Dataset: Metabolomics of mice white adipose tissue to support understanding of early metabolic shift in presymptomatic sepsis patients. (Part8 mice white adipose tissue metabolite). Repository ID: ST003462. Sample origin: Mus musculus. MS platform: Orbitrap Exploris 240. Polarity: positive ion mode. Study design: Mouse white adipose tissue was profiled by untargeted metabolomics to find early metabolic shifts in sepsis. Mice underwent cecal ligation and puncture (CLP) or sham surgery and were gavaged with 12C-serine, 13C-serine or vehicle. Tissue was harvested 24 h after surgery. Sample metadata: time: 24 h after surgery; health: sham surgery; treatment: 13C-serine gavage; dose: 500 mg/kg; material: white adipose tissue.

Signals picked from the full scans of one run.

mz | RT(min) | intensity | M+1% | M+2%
209.201 | 7.18 | 6.9e6 | 13 | -
251.185 | 7.21 | 2.7e6 | 13 | -
218.211 | 7.23 | 4.7e6 | 13 | -
756.629 | 7.23 | 2.0e6 | - | -
756.428 | 7.23 | 1.7e6 | - | -
756.830 | 7.23 | 1.5e6 | - | -
630.692 | 7.23 | 9.3e5 | - | -
757.030 | 7.23 | 8.8e5 | - | -
630.525 | 7.23 | 8.5e5 | 73 | -
183.078 | 7.25 | 4.0e6 | - | -
155.047 | 7.25 | 1.6e6 | - | -
103.039 | 7.25 | 9.5e5 | - | -
177.112 | 7.25 | 9.1e5 | - | -
161.096 | 7.27 | 2.6e6 | - | -
231.207 | 7.29 | 2.0e6 | - | -
211.094 | 7.29 | 1.8e6 | - | -
203.128 | 7.29 | 1.0e6 | - | -
225.043 | 7.29 | 9.5e5 | - | -
189.112 | 7.29 | 8.6e5 | - | -
367.238 | 7.30 | 2.2e6 | - | -
915.899 | 7.31 | 1.0e6 | - | -
179.107 | 7.31 | 8.1e5 | - | -
163.133 | 7.33 | 1.2e7 | 8 | -
107.070 | 7.33 | 5.4e6 | - | -
89.060 | 7.33 | 3.5e6 | - | -
172.133 | 7.33 | 2.3e6 | - | -
227.125 | 7.33 | 2.1e6 | - | -
101.096 | 7.33 | 1.2e6 | - | -
155.107 | 7.33 | 1.0e6 | - | -
198.149 | 7.37 | 1.1e6 | - | -
171.149 | 7.38 | 3.0e7 | 11 | -
255.065 | 7.38 | 2.7e6 | - | -
255.207 | 7.38 | 2.6e6 | - | -
89.071 | 7.38 | 1.6e6 | - | -
177.127 | 7.38 | 8.1e5 | - | -
200.164 | 7.39 | 5.7e6 | 10 | -
322.210 | 7.39 | 4.3e6 | 15 | -
300.228 | 7.39 | 3.3e6 | - | -
254.173 | 7.39 | 2.6e6 | - | -
207.159 | 7.39 | 1.4e6 | - | -
183.138 | 7.39 | 1.1e6 | - | -
222.146 | 7.40 | 1.8e6 | - | -
95.085 | 7.40 | 9.9e5 | - | -
285.076 | 7.41 | 1.4e6 | - | -
289.212 | 7.41 | 1.0e6 | - | -
767.026 | 7.43 | 8.6e5 | - | -
350.181 | 7.44 | 2.0e6 | - | -
355.136 | 7.44 | 1.1e6 | - | -
828.226 | 7.44 | 1.0e6 | - | -
767.176 | 7.44 | 8.2e5 | - | -
767.065 | 7.45 | 9.3e5 | - | -
796.413 | 7.45 | 8.3e5 | - | -
309.227 | 7.48 | 1.8e6 | 17 | -
771.036 | 7.50 | 6.8e6 | - | -
771.237 | 7.50 | 6.1e6 | - | -
642.698 | 7.50 | 5.5e6 | - | -
642.531 | 7.50 | 5.3e6 | 75 | -
770.836 | 7.50 | 5.0e6 | 12 | -
771.438 | 7.50 | 3.2e6 | - | -
643.033 | 7.50 | 3.1e6 | - | -
770.636 | 7.50 | 2.6e6 | 73 | -
642.364 | 7.50 | 2.4e6 | 21 | -
187.126 | 7.55 | 9.5e6 | 9 | -
212.165 | 7.56 | 1.3e6 | - | -
300.278 | 7.56 | 1.1e6 | - | -
214.090 | 7.57 | 1.6e7 | 11 | -
158.027 | 7.57 | 3.4e6 | - | -
236.072 | 7.57 | 3.3e6 | - | -
141.000 | 7.57 | 9.2e5 | - | -
364.197 | 7.59 | 7.1e6 | 17 | -
369.152 | 7.59 | 2.8e6 | 17 | -
287.149 | 7.59 | 2.1e6 | - | -
347.170 | 7.59 | 1.1e6 | - | -
236.162 | 7.59 | 8.7e5 | - | -
207.138 | 7.61 | 3.5e6 | - | -
247.130 | 7.61 | 1.3e6 | - | -
221.117 | 7.62 | 1.5e6 | - | -
203.128 | 7.62 | 1.2e6 | - | -
216.196 | 7.62 | 9.0e5 | - | -
181.122 | 7.64 | 1.1e6 | - | -
483.304 | 7.64 | 1.0e6 | - | -
505.317 | 7.65 | 8.1e5 | 45 | -
246.243 | 7.66 | 5.4e6 | 16 | -
87.044 | 7.66 | 2.6e6 | - | -
381.254 | 7.66 | 1.3e6 | - | -
205.143 | 7.66 | 1.2e6 | - | -
683.545 | 7.66 | 9.5e5 | - | -
223.133 | 7.67 | 2.7e6 | - | -
205.122 | 7.67 | 1.4e6 | - | -
241.141 | 7.67 | 9.3e5 | - | -
186.149 | 7.67 | 8.7e5 | - | -
332.161 | 7.68 | 2.5e6 | 16 | -
257.222 | 7.68 | 1.2e6 | - | -
384.296 | 7.69 | 1.0e6 | 19 | -
163.075 | 7.69 | 9.1e5 | - | -
367.269 | 7.69 | 8.6e5 | - | -
259.238 | 7.71 | 1.7e6 | - | -
226.180 | 7.72 | 1.3e7 | 14 | -
244.191 | 7.72 | 5.1e6 | - | -
251.128 | 7.72 | 2.7e6 | - | -
217.122 | 7.72 | 2.4e6 | - | -
266.173 | 7.72 | 2.0e6 | - | -
257.115 | 7.72 | 8.8e5 | - | -
233.117 | 7.73 | 2.4e6 | 16 | -
299.062 | 7.73 | 1.5e6 | - | -
221.117 | 7.73 | 8.2e5 | - | -
495.224 | 7.75 | 1.3e6 | - | -
378.212 | 7.75 | 1.1e6 | - | -
282.204 | 7.76 | 1.9e7 | 16 | -
175.148 | 7.76 | 4.0e6 | 12 | -
202.078 | 7.76 | 1.7e6 | - | -
243.195 | 7.76 | 1.6e6 | - | -
242.212 | 7.76 | 1.2e6 | - | -
113.060 | 7.76 | 1.1e6 | - | -
304.175 | 7.76 | 9.3e5 | - | -
228.196 | 7.77 | 7.8e7 | 14 | 1
163.112 | 7.77 | 3.1e7 | 12 | -
250.178 | 7.77 | 2.8e7 | 14 | -
193.159 | 7.77 | 6.8e6 | 12 | -
211.169 | 7.77 | 6.6e6 | 13 | -
135.080 | 7.77 | 5.5e6 | - | -
107.049 | 7.77 | 2.7e6 | - | -
266.152 | 7.77 | 2.6e6 | 17 | -
229.180 | 7.77 | 2.6e6 | 16 | -
298.178 | 7.77 | 1.2e6 | - | -
177.055 | 7.77 | 1.1e6 | - | -
109.101 | 7.78 | 1.7e6 | - | -
87.080 | 7.81 | 2.2e7 | - | -
249.149 | 7.81 | 3.9e6 | 17 | -
219.138 | 7.81 | 9.9e5 | - | -
289.141 | 7.81 | 8.3e5 | - | -
346.222 | 7.81 | 8.2e5 | - | -
235.133 | 7.82 | 2.8e6 | - | -
223.064 | 7.83 | 2.8e7 | - | -
263.056 | 7.83 | 3.9e6 | - | -
224.063 | 7.83 | 3.8e6 | - | -
225.061 | 7.83 | 2.9e6 | - | -
448.218 | 7.83 | 2.0e6 | - | -
225.043 | 7.83 | 1.2e6 | - | -
170.154 | 7.84 | 8.2e5 | - | -
265.104 | 7.86 | 1.1e6 | - | -
158.154 | 7.87 | 5.6e6 | 8 | -
87.080 | 7.89 | 2.7e7 | - | -
327.008 | 7.89 | 1.7e7 | 10 | 101
251.000 | 7.89 | 5.5e6 | 6 | 63
331.002 | 7.89 | 5.2e6 | 9 | 10
174.992 | 7.89 | 1.4e6 | - | -
534.255 | 7.89 | 1.2e6 | - | -
393.286 | 7.91 | 9.6e6 | 24 | -
376.260 | 7.91 | 3.3e6 | 23 | -
73.065 | 7.93 | 8.1e6 | - | -
620.291 | 7.95 | 8.5e5 | - | -
83.086 | 7.98 | 5.4e6 | 7 | -
239.162 | 7.98 | 4.8e6 | 13 | -
199.169 | 7.98 | 4.7e6 | 15 | -
225.148 | 7.98 | 2.4e6 | 15 | -
81.070 | 7.98 | 1.3e6 | - | -
139.148 | 7.98 | 1.2e6 | - | -
87.080 | 7.99 | 2.8e7 | - | -
338.342 | 8.01 | 9.9e6 | 24 | -
209.154 | 8.01 | 1.6e6 | - | -
87.080 | 8.02 | 2.9e7 | - | -
360.324 | 8.02 | 2.6e6 | 25 | -
225.196 | 8.02 | 1.3e6 | - | -
274.274 | 8.03 | 3.3e7 | 17 | 2
371.240 | 8.03 | 1.1e6 | 25 | -
198.185 | 8.04 | 1.4e6 | - | -
72.081 | 8.05 | 5.1e6 | - | -
97.076 | 8.06 | 1.2e6 | - | -
288.290 | 8.06 | 9.7e5 | - | -
437.193 | 8.07 | 1.1e6 | 24 | -
415.211 | 8.08 | 2.6e7 | 26 | 4
432.238 | 8.08 | 1.5e7 | 28 | 5
249.206 | 8.08 | 1.7e6 | 15 | -
119.086 | 8.08 | 1.2e6 | - | -
446.254 | 8.08 | 1.1e6 | - | -
302.269 | 8.08 | 8.6e5 | - | -
219.138 | 8.10 | 3.3e6 | 16 | -
217.122 | 8.12 | 9.2e5 | - | -
230.248 | 8.12 | 8.2e5 | - | -
287.269 | 8.13 | 1.0e7 | 18 | 2
231.159 | 8.14 | 3.3e6 | 11 | -
171.102 | 8.14 | 1.9e6 | - | -
288.290 | 8.15 | 3.4e6 | 19 | -
227.164 | 8.15 | 2.1e6 | 12 | -
209.154 | 8.15 | 1.6e6 | 14 | -
191.143 | 8.16 | 5.2e6 | 13 | -
256.227 | 8.16 | 2.9e6 | 15 | -
221.117 | 8.16 | 1.5e6 | - | -
278.209 | 8.16 | 1.2e6 | 20 | -
277.180 | 8.16 | 1.1e6 | - | -
290.269 | 8.16 | 1.0e6 | - | -
172.170 | 8.17 | 2.4e6 | 11 | -
87.080 | 8.20 | 2.6e7 | - | -
279.101 | 8.22 | 1.5e7 | 20 | 2
251.070 | 8.22 | 3.5e6 | 18 | -
347.125 | 8.22 | 1.3e6 | 20 | -
101.096 | 8.24 | 6.2e6 | - | -
149.023 | 8.25 | 1.4e6 | - | -
69.070 | 8.26 | 1.3e6 | - | -
111.117 | 8.26 | 1.0e6 | - | -
239.162 | 8.26 | 8.6e5 | - | -
601.876 | 8.26 | 8.4e5 | - | -
325.143 | 8.27 | 5.6e6 | 22 | -
579.361 | 8.27 | 1.5e6 | 68 | -
535.837 | 8.27 | 1.0e6 | - | -
223.064 | 8.28 | 7.1e6 | - | -
297.082 | 8.28 | 3.1e6 | - | -
513.322 | 8.28 | 1.4e6 | - | -
315.093 | 8.28 | 1.4e6 | 17 | -
491.309 | 8.28 | 1.3e6 | - | -
224.062 | 8.28 | 9.0e5 | - | -
299.062 | 8.28 | 8.9e5 | - | -
469.296 | 8.28 | 8.8e5 | 63 | -
332.120 | 8.28 | 8.5e5 | - | -
337.075 | 8.28 | 8.2e5 | - | -
288.290 | 8.29 | 1.5e6 | 16 | -
667.414 | 8.33 | 8.6e5 | 77 | -
601.374 | 8.34 | 2.2e6 | 63 | -
623.388 | 8.34 | 1.8e6 | 67 | -
645.401 | 8.34 | 1.3e6 | 76 | -
557.348 | 8.35 | 3.0e6 | 59 | -
579.361 | 8.35 | 2.4e6 | 69 | -
209.190 | 8.35 | 1.6e6 | 15 | -
249.183 | 8.35 | 1.6e6 | 12 | -
191.179 | 8.35 | 1.5e6 | 15 | -
513.322 | 8.36 | 3.2e6 | 57 | -
535.335 | 8.36 | 3.1e6 | 63 | -
491.309 | 8.36 | 2.9e6 | 52 | -
327.078 | 8.36 | 2.6e6 | 18 | -
87.080 | 8.37 | 2.7e7 | - | -
469.296 | 8.37 | 2.5e6 | 55 | -
447.283 | 8.37 | 2.0e6 | 49 | -
425.270 | 8.37 | 1.5e6 | 40 | -
832.505 | 8.37 | 1.2e6 | 48 | 13
294.206 | 8.37 | 1.1e6 | 20 | -
744.453 | 8.38 | 2.0e6 | 42 | 14
788.479 | 8.38 | 1.6e6 | 44 | 13
231.159 | 8.38 | 1.5e6 | 14 | -
656.401 | 8.39 | 2.1e6 | 37 | 10
700.427 | 8.39 | 2.0e6 | 40 | 10
612.374 | 8.39 | 1.6e6 | 38 | 9
568.348 | 8.39 | 1.3e6 | 33 | -
524.322 | 8.39 | 1.0e6 | 25 | -
309.206 | 8.40 | 1.9e6 | 18 | -
345.275 | 8.41 | 3.2e6 | 17 | -
239.164 | 8.45 | 1.9e6 | 15 | -
205.159 | 8.45 | 8.6e5 | - | -
324.274 | 8.48 | 3.1e6 | 17 | -
291.195 | 8.48 | 1.2e6 | 19 | -
331.188 | 8.48 | 8.6e5 | 18 | -
343.295 | 8.50 | 3.1e6 | 20 | -
161.096 | 8.52 | 3.2e6 | 13 | -
299.162 | 8.52 | 3.1e6 | 18 | -
277.180 | 8.52 | 3.0e6 | 17 | -
203.107 | 8.52 | 1.8e6 | 14 | -
221.117 | 8.52 | 1.3e6 | 13 | -
354.285 | 8.53 | 1.9e6 | 18 | -
87.080 | 8.56 | 2.5e7 | - | -
256.300 | 8.61 | 8.8e5 | 17 | -
235.169 | 8.62 | 1.3e6 | 15 | -
302.305 | 8.63 | 4.0e6 | 20 | -
245.175 | 8.67 | 6.6e6 | 13 | -
115.039 | 8.67 | 4.5e6 | 6 | -
171.102 | 8.67 | 3.0e6 | 9 | -
189.073 | 8.67 | 1.2e6 | - | -
249.185 | 8.78 | 3.5e6 | 19 | -
73.065 | 8.80 | 7.5e6 | - | -
101.096 | 8.80 | 5.4e6 | - | -
87.080 | 8.81 | 3.1e7 | - | -
435.302 | 8.81 | 1.2e7 | 23 | 5
132.958 | 8.81 | 2.5e6 | - | -
467.239 | 8.81 | 2.2e6 | 30 | -
376.293 | 8.81 | 1.8e6 | - | -
444.362 | 8.81 | 1.3e6 | 24 | -
413.320 | 8.81 | 1.2e6 | - | -
94.180 | 8.81 | 1.0e6 | - | -
657.427 | 8.81 | 8.2e5 | 83 | -
430.346 | 8.82 | 3.8e8 | 27 | 4
842.659 | 8.82 | 1.9e8 | 56 | 17
825.632 | 8.82 | 4.7e7 | 57 | 18
377.299 | 8.82 | 4.1e7 | 24 | 4
847.615 | 8.82 | 2.5e7 | 58 | 17
359.288 | 8.82 | 1.3e7 | 26 | 2
395.309 | 8.82 | 9.0e6 | 24 | 5
93.630 | 8.82 | 8.4e6 | - | -
358.282 | 8.82 | 7.7e6 | - | -
93.741 | 8.82 | 4.6e6 | - | -
841.653 | 8.82 | 3.2e6 | - | -
429.340 | 8.82 | 3.1e6 | - | -
540.269 | 8.82 | 2.4e6 | 32 | 12
879.551 | 8.82 | 2.2e6 | 68 | 35
91.738 | 8.82 | 1.9e6 | - | -
863.587 | 8.82 | 1.9e6 | 49 | -
315.301 | 8.82 | 1.5e6 | - | -
93.628 | 8.82 | 1.3e6 | - | -
93.853 | 8.82 | 1.2e6 | - | -
91.849 | 8.82 | 1.0e6 | - | -
824.626 | 8.82 | 1.0e6 | - | -
213.149 | 8.82 | 9.6e5 | - | -
73.065 | 8.83 | 7.1e6 | - | -
202.078 | 8.83 | 4.9e6 | 8 | -
203.086 | 8.83 | 1.0e6 | - | -
783.553 | 8.84 | 1.9e6 | 47 | -
451.276 | 8.84 | 1.0e6 | 39 | -
778.597 | 8.84 | 9.5e5 | - | -
331.248 | 8.85 | 1.3e7 | 21 | 3
257.211 | 8.85 | 1.4e6 | 14 | -
366.285 | 8.85 | 9.2e5 | - | -
371.240 | 8.86 | 1.4e7 | 20 | 2
313.143 | 8.86 | 7.9e6 | 20 | 3
72.081 | 8.86 | 5.3e6 | - | -
91.054 | 8.86 | 4.2e6 | 8 | -
310.310 | 8.86 | 1.3e6 | - | -
335.125 | 8.86 | 1.2e6 | 23 | -
149.023 | 8.87 | 7.7e6 | 9 | -
205.086 | 8.87 | 5.5e6 | 12 | -
163.039 | 8.87 | 1.9e6 | - | -
279.159 | 8.88 | 6.6e6 | - | -
244.227 | 8.88 | 6.0e6 | 15 | -
266.209 | 8.88 | 1.1e6 | 15 | -
259.190 | 8.93 | 5.1e6 | 16 | -
361.222 | 8.93 | 1.8e6 | 22 | -
389.112 | 8.94 | 3.2e6 | 33 | 18
297.082 | 8.94 | 3.0e6 | - | -
223.064 | 8.94 | 1.4e6 | - | -
167.055 | 8.94 | 9.2e5 | - | -
371.101 | 8.94 | 8.2e5 | 27 | -
200.201 | 8.95 | 1.2e7 | 14 | -
222.183 | 8.95 | 1.4e6 | - | -
149.023 | 8.98 | 1.8e7 | 9 | -
279.159 | 8.98 | 1.4e7 | 17 | 2
205.086 | 8.98 | 1.4e7 | 13 | -
163.039 | 8.98 | 4.8e6 | 8 | -
301.141 | 8.98 | 3.2e6 | 17 | -
185.117 | 9.00 | 2.3e6 | 11 | -
271.227 | 9.05 | 1.5e6 | 19 | -
285.242 | 9.05 | 9.3e5 | 17 | -
87.080 | 9.06 | 2.7e7 | - | -
257.211 | 9.06 | 4.4e6 | 15 | -
297.204 | 9.06 | 3.0e6 | 18 | -
191.086 | 9.07 | 3.2e6 | 16 | -
233.190 | 9.07 | 1.6e6 | 17 | -
69.070 | 9.07 | 1.1e6 | - | -
366.285 | 9.08 | 1.1e7 | 19 | 3
371.240 | 9.09 | 6.8e7 | 20 | 3
331.248 | 9.09 | 4.4e7 | 20 | 3
349.258 | 9.09 | 1.5e7 | 20 | 3
387.214 | 9.09 | 3.8e6 | 21 | 7
380.301 | 9.09 | 2.1e6 | 18 | -
73.065 | 9.11 | 7.2e6 | - | -
200.201 | 9.12 | 1.3e6 | 12 | -
416.367 | 9.15 | 3.2e6 | 28 | -
247.227 | 9.18 | 8.7e5 | 15 | -
440.268 | 9.19 | 2.4e6 | 21 | -
336.311 | 9.20 | 2.3e6 | 21 | -
443.205 | 9.20 | 2.2e6 | 23 | -
421.223 | 9.20 | 1.3e6 | 18 | -
416.268 | 9.20 | 1.2e6 | 23 | -
319.284 | 9.20 | 9.0e5 | 20 | -
459.179 | 9.20 | 9.0e5 | 21 | 9
291.253 | 9.21 | 1.2e6 | 15 | -
273.185 | 9.23 | 1.6e6 | 19 | -
87.080 | 9.26 | 2.8e7 | - | -
394.280 | 9.26 | 1.3e6 | 20 | -
297.204 | 9.27 | 4.4e7 | 17 | 2
257.211 | 9.27 | 2.8e7 | 16 | 1
275.222 | 9.27 | 2.0e7 | 18 | 2
399.235 | 9.27 | 3.6e6 | 22 | 3
571.418 | 9.27 | 2.4e6 | 30 | -
359.243 | 9.27 | 2.0e6 | 22 | -
292.248 | 9.27 | 1.3e6 | 16 | -
183.174 | 9.28 | 2.3e6 | 14 | -
313.178 | 9.28 | 2.1e6 | 15 | 7
460.294 | 9.29 | 3.8e6 | 21 | -
380.337 | 9.29 | 3.8e6 | 22 | -
465.249 | 9.29 | 1.2e6 | 24 | -
487.231 | 9.29 | 1.1e6 | 22 | -
363.311 | 9.29 | 8.6e5 | 20 | -
251.201 | 9.30 | 4.2e6 | 16 | -
268.227 | 9.30 | 1.1e6 | 18 | -
191.179 | 9.30 | 1.0e6 | 15 | -
424.363 | 9.36 | 4.3e6 | 25 | 5
504.320 | 9.36 | 3.3e6 | 25 | 5
87.080 | 9.39 | 2.7e7 | - | -
427.267 | 9.42 | 2.7e6 | 22 | 3
381.298 | 9.43 | 9.0e6 | 23 | 3
468.389 | 9.43 | 4.3e6 | 27 | 5
422.311 | 9.43 | 1.7e6 | 23 | -
548.346 | 9.43 | 1.6e6 | 28 | -
397.271 | 9.43 | 9.3e5 | 21 | -
73.065 | 9.44 | 6.8e6 | - | -
359.316 | 9.44 | 6.6e6 | 23 | 4
376.342 | 9.44 | 2.0e6 | 25 | 5
341.305 | 9.45 | 2.1e6 | 24 | -
371.327 | 9.46 | 1.1e6 | 27 | -
653.406 | 9.49 | 9.4e5 | 81 | -
87.080 | 9.50 | 2.5e7 | - | -
512.416 | 9.50 | 2.5e6 | 30 | 5
631.393 | 9.50 | 1.2e6 | 73 | -
